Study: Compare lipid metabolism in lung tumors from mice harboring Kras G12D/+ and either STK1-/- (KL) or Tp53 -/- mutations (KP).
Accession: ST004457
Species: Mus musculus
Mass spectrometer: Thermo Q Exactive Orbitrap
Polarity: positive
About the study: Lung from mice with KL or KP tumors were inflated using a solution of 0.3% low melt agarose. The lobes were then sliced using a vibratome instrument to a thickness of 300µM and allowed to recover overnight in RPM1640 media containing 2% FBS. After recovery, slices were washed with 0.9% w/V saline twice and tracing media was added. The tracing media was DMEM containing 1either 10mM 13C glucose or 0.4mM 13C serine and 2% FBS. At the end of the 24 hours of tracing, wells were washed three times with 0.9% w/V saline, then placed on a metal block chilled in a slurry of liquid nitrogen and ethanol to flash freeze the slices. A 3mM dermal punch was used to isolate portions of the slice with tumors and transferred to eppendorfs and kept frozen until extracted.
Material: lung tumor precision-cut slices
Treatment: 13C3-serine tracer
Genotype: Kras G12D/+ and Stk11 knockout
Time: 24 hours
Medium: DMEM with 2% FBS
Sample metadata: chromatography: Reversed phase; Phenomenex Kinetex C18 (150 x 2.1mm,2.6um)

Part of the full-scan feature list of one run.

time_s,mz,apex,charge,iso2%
1049,890.817,1.2e6,-,-
1049,1424.392,1.1e6,-,-
1050,938.844,1.1e6,-,-
1050,904.743,8.9e5,-,-
1050,813.684,7.1e5,1,-
1050,986.853,5.8e5,1,-
1050,1005.789,5.6e5,1,-
1051,762.661,1.8e6,-,-
1051,864.829,1.6e6,-,-
1051,564.543,1.1e6,-,-
1051,1034.911,1.0e6,-,-
1051,753.731,7.9e5,-,-
1051,937.841,3.0e6,-,-
1051,1425.392,1.6e6,1,-
1051,1428.389,8.5e5,-,-
1051,845.796,5.9e5,-,-
1052,990.884,5.8e5,-,-
1052,825.774,1.2e6,-,-
1052,675.678,1.1e6,-,-
1052,787.664,8.0e5,1,-
1052,940.798,7.1e5,-,-
1052,883.784,6.5e5,-,-
1053,936.837,4.5e6,-,-
1053,941.796,8.5e5,-,-
1053,906.791,1.1e6,1,-
1053,892.834,8.7e5,-,-
1054,1035.914,7.5e5,-,-
1054,585.524,7.6e5,-,-
1056,1000.833,6.0e6,1,24
1056,856.776,5.0e6,1,-
1056,774.712,3.4e6,-,-
1056,885.731,2.0e6,-,-
1056,956.773,1.8e6,-,-
1056,601.519,1.7e6,1,-
1056,786.660,1.4e6,-,-
1056,752.728,1.4e6,-,-
1056,864.766,1.3e6,1,-
1056,861.732,7.6e5,-,-
1056,891.820,7.6e5,-,-
1056,867.742,7.5e5,-,-
1056,954.846,6.1e5,-,-
1056,972.750,5.8e5,-,-
1056,928.834,3.3e6,1,-
1056,935.747,2.7e6,1,-
1056,824.771,2.1e6,-,-
1056,913.806,2.0e6,1,-
1056,1007.881,1.2e6,-,-
1056,623.503,1.1e6,1,-
1056,565.555,8.1e5,-,-
1056,893.837,7.6e5,-,-
1056,609.524,5.9e5,1,-
1057,676.681,6.4e5,-,-
1057,892.779,7.0e5,-,-
1058,775.715,2.1e6,-,-
1058,860.807,6.8e5,-,-
1059,651.607,9.3e5,-,-
1059,1021.959,6.2e5,-,-
1060,1321.242,3.0e6,-,-
1060,840.767,7.2e5,1,-
1060,937.750,6.4e5,-,-
1060,886.733,1.1e6,1,-
1060,930.809,8.6e5,-,-
1061,955.768,3.1e6,-,-
1061,1020.955,1.3e6,-,-
1061,680.633,1.0e6,-,-
1061,891.779,9.7e5,-,-
1061,776.719,7.1e5,-,-
1061,957.777,7.0e5,-,-
1062,1322.245,9.4e5,1,-
1062,1319.235,5.4e6,1,-
1062,921.731,2.3e6,1,30
1062,1019.952,1.6e6,-,-
1064,942.823,1.2e6,1,-
1064,1324.190,3.6e6,1,52
1065,675.596,2.4e6,1,-
1068,689.564,2.7e6,1,-
1073,760.586,3.4e6,1,12
1073,706.539,3.2e6,1,11
1073,732.555,2.7e6,1,-
1073,758.571,2.3e6,1,-
1073,813.686,1.7e6,1,-
1073,782.570,1.6e6,1,11
1073,703.576,1.0e6,1,-
1073,756.553,1.0e6,1,-
1073,718.575,8.8e5,1,-
1073,806.571,8.5e5,1,27
1073,524.372,7.6e5,1,-
1073,786.602,7.4e5,1,-
1073,810.602,6.1e5,1,-
1073,720.592,5.9e5,1,-
1074,815.701,1.5e6,1,18
1079,839.557,8.5e5,1,-
1080,812.546,2.0e6,1,15
1080,836.546,1.1e6,1,-
1080,815.556,9.2e5,1,-
1080,788.546,7.3e5,1,-
1080,762.531,6.3e5,-,-
1080,784.515,6.2e5,1,11
1080,790.562,1.4e6,1,12
